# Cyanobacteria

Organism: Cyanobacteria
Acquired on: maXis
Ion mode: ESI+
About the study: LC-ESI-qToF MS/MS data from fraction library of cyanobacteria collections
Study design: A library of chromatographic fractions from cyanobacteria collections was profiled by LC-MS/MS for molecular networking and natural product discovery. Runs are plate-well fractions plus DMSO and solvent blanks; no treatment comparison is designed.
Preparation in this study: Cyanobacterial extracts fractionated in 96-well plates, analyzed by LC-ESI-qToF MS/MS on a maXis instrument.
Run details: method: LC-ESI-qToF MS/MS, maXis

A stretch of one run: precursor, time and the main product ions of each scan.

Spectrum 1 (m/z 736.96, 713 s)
MAJOR, 40-100%: 226.95 430.91. MODERATE, 10-40%: 158.96 362.93 452.49 498.90 566.88 677.34 733.70. MINOR, 0-10%: 53.85 200.05 226.27 227.95 233.08 234.14 235.13 328.96 348.31 431.91 438.15 453.48 455.18 530.04 567.91 570.86 602.81 674.65 699.50 702.87 732.84 733.44 733.53 733.57 734.84 736.61 736.65.

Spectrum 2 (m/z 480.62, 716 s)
MAJOR, 40-100%: 480.55. MODERATE, 10-40%: 462.50. MINOR, 0-10%: 71.66 191.18 211.23 228.26 229.23 252.74 254.30 256.26 257.30 369.19 385.24 452.44 458.49 475.96 477.42 478.23 478.55 480.32.

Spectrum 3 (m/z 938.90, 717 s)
MAJOR, 40-100%: 226.95 430.91. MODERATE, 10-40%: 158.96 159.08 343.19 362.92 402.37 477.34 539.22 566.88 567.90 625.31 634.88 938.71. MINOR, 0-10%: 55.46 159.97 242.11 270.97 294.94 417.15 420.87 430.83 452.97 566.11 597.31 645.25 659.39 739.84 770.78 773.64 833.83 838.84 864.05 935.22 936.17 938.95.

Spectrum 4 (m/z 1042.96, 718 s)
MAJOR, 40-100%: 226.95 362.92 906.82. MODERATE, 10-40%: 158.96 363.92 430.91 431.92 498.90 508.53 530.52 634.88 702.85 770.84 838.84 907.82. MINOR, 0-10%: 76.79 122.65 151.31 156.03 227.96 294.94 336.92 390.17 446.89 483.30 499.90 512.57 566.88 635.06 641.49 700.77 772.89 970.64 974.95 975.29 1038.68.

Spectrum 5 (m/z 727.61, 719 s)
MAJOR, 40-100%: 685.43 686.44. MODERATE, 10-40%: 226.95 687.44 688.44 727.50 727.99. MINOR, 0-10%: 58.06 136.12 158.96 164.92 228.96 252.87 294.93 304.97 320.86 335.11 354.79 362.92 363.94 385.17 388.85 395.31 413.32 430.91 471.28 530.54 583.93 589.51 592.80 684.38 685.24 685.52 689.44 724.65 725.60.

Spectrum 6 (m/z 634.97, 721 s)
MAJOR, 40-100%: 226.95 362.93 430.91. MODERATE, 10-40%: 158.96 227.96 294.94 363.93 498.90 633.41 634.88. MINOR, 0-10%: 157.08 159.96 226.87 226.91 228.95 256.27 259.11 263.71 284.29 296.09 343.24 352.37 357.05 402.01 404.20 431.22 432.01 432.92 433.92 522.56 567.88 598.41 631.44 632.14 633.10 635.10.

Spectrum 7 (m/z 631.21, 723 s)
MAJOR, 40-100%: 158.96 226.95 362.93 430.91 498.91. MODERATE, 10-40%: 530.52 566.89 631.11 631.44. MINOR, 0-10%: 75.52 86.65 104.17 122.05 124.09 153.11 182.33 242.94 263.20 277.87 310.90 315.19 315.60 324.93 337.26 349.20 363.93 366.91 427.00 431.91 443.83 495.17 531.53 566.98 628.38 629.56 630.84.

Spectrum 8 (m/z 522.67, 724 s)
MAJOR, 40-100%: 522.59. MINOR, 0-10%: 58.69 90.98 119.08 146.95 151.11 184.89 234.11 241.27 254.28 270.28 270.31 271.31 281.20 283.64 290.78 294.00 320.86 321.14 346.16 354.95 385.18 422.46 430.90 439.37 446.32 464.95 468.83 475.00 480.52 494.12 506.65 519.38 519.52 520.57 522.45.

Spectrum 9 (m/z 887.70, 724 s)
MAJOR, 40-100%: 591.26 609.27 887.57. MODERATE, 10-40%: 226.95 294.94 531.24 548.25 549.25 550.26 559.24 592.26 593.28 608.26 610.27 611.28. MINOR, 0-10%: 158.96 198.61 214.58 362.92 382.40 383.40 417.16 430.91 459.28 485.24 504.24 513.27 521.22 536.25 560.23 566.89 567.89 590.24 869.55 870.56 887.69.

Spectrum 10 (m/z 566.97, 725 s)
MAJOR, 40-100%: 226.95 362.93 430.91. MODERATE, 10-40%: 158.96 294.94 530.52. MINOR, 0-10%: 64.15 100.24 105.81 118.76 121.10 156.98 160.86 162.93 195.94 226.98 241.27 281.30 282.32 283.25 284.29 295.93 363.92 383.21 430.85 489.37 496.96 498.90 502.83 510.29 518.72 522.56 523.58 565.36 566.62 567.36.

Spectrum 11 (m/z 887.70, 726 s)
MAJOR, 40-100%: 591.26 592.27 609.27 887.57. MODERATE, 10-40%: 226.95 531.24 532.24 548.24 549.25 550.25 559.23 590.25 593.26 594.28 608.26 610.27. MINOR, 0-10%: 158.96 290.84 301.09 362.93 430.92 452.25 485.23 498.90 560.23 561.25 586.19 596.25 607.27 609.33 611.28 634.89 808.33 846.98 870.58 871.56.

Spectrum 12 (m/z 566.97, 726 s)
MAJOR, 40-100%: 158.96 226.95 362.92 430.91. MODERATE, 10-40%: 294.94 363.94 431.91 491.17 522.55 530.53 566.63. MINOR, 0-10%: 98.43 127.11 155.54 161.13 187.63 212.15 229.08 229.11 267.20 282.31 284.29 289.17 291.10 295.44 295.96 362.77 392.57 429.76 498.92 506.58 524.56 563.97 564.62 565.46 566.59.

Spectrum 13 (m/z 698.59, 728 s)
MAJOR, 40-100%: 226.95 430.91. MODERATE, 10-40%: 158.96 362.93 566.89 634.88 698.48 698.98. MINOR, 0-10%: 68.88 132.12 216.87 227.33 227.98 243.94 282.31 292.93 293.61 294.94 384.74 397.06 403.52 422.88 431.92 443.80 462.08 476.88 486.48 493.87 499.90 524.83 526.32 569.51 655.04 696.67 697.00 698.67.

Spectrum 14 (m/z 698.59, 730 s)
MAJOR, 40-100%: 226.95 430.91 566.89. MODERATE, 10-40%: 158.96 362.92 698.48. MINOR, 0-10%: 142.26 164.50 225.54 227.62 227.96 229.09 235.13 242.92 312.29 333.79 345.25 359.88 456.84 462.87 468.54 493.13 497.96 529.87 531.53 567.89 595.87 602.59 624.84 634.88 642.56 655.33 694.67 695.43 696.56 697.03.

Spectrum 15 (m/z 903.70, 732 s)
MAJOR, 40-100%: 226.98 362.97. MODERATE, 10-40%: 158.98 294.97 396.47 430.97 537.29 566.96 575.33 631.34 634.96 661.39 702.95 770.95 903.68. MINOR, 0-10%: 56.59 66.05 228.99 313.22 420.93 498.97 520.30 530.75 555.32 569.31 575.06 575.35 613.31 628.31 631.45 767.66 797.65 801.43 838.96 900.86 901.66.

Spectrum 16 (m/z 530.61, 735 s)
MAJOR, 40-100%: 530.52. MODERATE, 10-40%: 226.95. MINOR, 0-10%: 86.19 123.38 158.96 159.21 167.07 185.77 282.55 300.01 313.32 326.89 362.93 379.92 403.12 420.79 430.92 465.21 469.80 471.35 482.53 528.27 528.51 528.55 530.37.

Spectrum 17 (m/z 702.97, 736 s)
MAJOR, 40-100%: 158.96 226.95 430.91 498.90. MODERATE, 10-40%: 227.96 362.92 431.91 566.89. MINOR, 0-10%: 140.49 147.11 152.55 162.94 216.93 226.90 280.12 294.94 297.03 301.21 306.24 312.29 314.26 315.90 326.12 345.16 365.11 378.17 388.14 432.93 612.32 621.36 634.87 634.89 641.53 669.45 699.49 700.66.

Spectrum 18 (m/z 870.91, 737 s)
MAJOR, 40-100%: 226.95. MODERATE, 10-40%: 158.96 362.93 430.91 499.90 566.88 591.25 870.54 870.59. MINOR, 0-10%: 60.00 84.51 203.54 227.96 265.13 301.21 313.16 349.15 352.86 352.89 353.78 431.90 451.36 498.91 508.55 532.24 533.26 568.90 592.26 593.27 645.53 702.86 705.54 761.31 774.62 793.23 800.62.

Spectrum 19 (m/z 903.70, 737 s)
MAJOR, 40-100%: 226.95. MODERATE, 10-40%: 158.96 294.94 362.92 430.91 498.90 555.23 566.90 581.21 587.26 613.24 627.24 628.24 631.25 634.87 662.31 702.86 770.84 871.53 903.56. MINOR, 0-10%: 63.66 113.81 252.87 341.27 352.90 370.08 488.87 515.23 537.22 575.27 634.98 661.30 703.86 771.86 838.84 900.79.

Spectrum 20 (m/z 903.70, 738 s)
MAJOR, 40-100%: 226.95. MODERATE, 10-40%: 294.94 362.93 430.92 498.90 537.22 555.24 581.20 587.26 627.23 631.25 634.87 662.32 702.87 770.85 903.56 903.66. MINOR, 0-10%: 138.77 158.96 218.91 488.88 499.91 523.19 527.24 537.33 575.26 601.28 613.24 626.22 629.23 635.88 661.29 703.87 725.17 753.50 825.52.

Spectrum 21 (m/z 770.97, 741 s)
MAJOR, 40-100%: 226.95 362.93 430.91 498.90 566.89. MODERATE, 10-40%: 158.96 499.90 634.88 702.87 703.87 770.85. MINOR, 0-10%: 163.95 189.59 196.00 226.70 227.95 263.13 280.13 294.94 363.93 400.66 431.92 435.96 437.22 496.92 497.97 500.90 547.78 558.97 567.89 635.88 636.88 735.65 767.60 768.76 770.94.

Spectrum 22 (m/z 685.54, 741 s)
MAJOR, 40-100%: 685.43. MODERATE, 10-40%: 226.95 243.94 634.88 682.56. MINOR, 0-10%: 55.16 149.10 158.96 202.09 227.96 237.10 256.96 263.13 266.86 275.17 302.27 352.79 362.92 362.95 385.32 404.23 413.04 430.90 447.91 498.93 515.89 592.08 616.57 624.00 650.89 683.69 685.16 685.57 685.91.

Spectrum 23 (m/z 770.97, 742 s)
MAJOR, 40-100%: 226.95 362.93 430.91 498.90 566.89. MODERATE, 10-40%: 158.96 499.91 634.88. MINOR, 0-10%: 60.66 97.59 227.95 294.94 363.93 431.91 500.90 567.89 568.89 635.88 702.86 766.49 767.49 768.60 770.85.

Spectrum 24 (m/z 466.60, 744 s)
MAJOR, 40-100%: 466.53. MODERATE, 10-40%: 226.95 466.31. MINOR, 0-10%: 158.96 159.00 165.09 168.14 197.22 221.97 226.21 257.04 262.23 262.86 297.24 345.75 362.93 430.90 441.23 463.23 464.52.

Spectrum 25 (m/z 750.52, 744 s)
MAJOR, 40-100%: 709.38 711.38. MODERATE, 10-40%: 226.95 362.92 430.91 685.43 710.38 712.39 750.53. MINOR, 0-10%: 117.09 157.79 158.96 219.20 250.88 257.97 361.60 406.96 419.09 439.20 473.39 494.57 566.89 570.85 611.91 617.52 632.42 636.90 686.64 687.64 693.34 709.60 713.37 746.80 746.84 747.84 748.77.

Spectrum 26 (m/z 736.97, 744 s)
MAJOR, 40-100%: 226.95 430.91. MODERATE, 10-40%: 59.87 158.96 175.12 227.95 362.92 431.91 495.56 498.90 566.89 675.33 686.55. MINOR, 0-10%: 68.50 229.41 232.99 242.93 281.90 287.90 306.70 307.07 320.19 326.18 430.86 433.31 468.19 487.39 499.91 568.91 599.83 600.44 647.85 732.80 733.55 734.59 734.87.

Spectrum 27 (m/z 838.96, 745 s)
MAJOR, 40-100%: 226.95 430.91 566.89 702.87. MODERATE, 10-40%: 158.96 362.93 498.90 634.88 770.85. MINOR, 0-10%: 294.93 431.92 703.86 704.86 838.58 838.84.

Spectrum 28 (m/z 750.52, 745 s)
MAJOR, 40-100%: 709.38 711.38. MODERATE, 10-40%: 226.95 362.92 710.38 712.38 713.38 748.88. MINOR, 0-10%: 115.02 156.18 158.96 174.94 217.25 260.92 346.67 366.91 399.20 420.83 422.41 430.91 488.88 495.57 561.36 653.32 659.16 686.43 693.34 693.38 694.35 695.36 708.80 710.06 731.82 746.83 748.70 750.51.

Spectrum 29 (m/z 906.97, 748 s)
MAJOR, 40-100%: 226.95. MODERATE, 10-40%: 158.96 362.92 430.91 498.90 538.23 555.24 566.89 631.26 634.87 702.86 770.84. MINOR, 0-10%: 156.89 156.99 177.50 227.95 237.15 294.93 363.93 364.92 387.33 511.25 537.23 570.48 581.22 582.21 587.26 613.24 614.24 627.23 629.23 632.25 633.25 635.89 771.85 896.86.
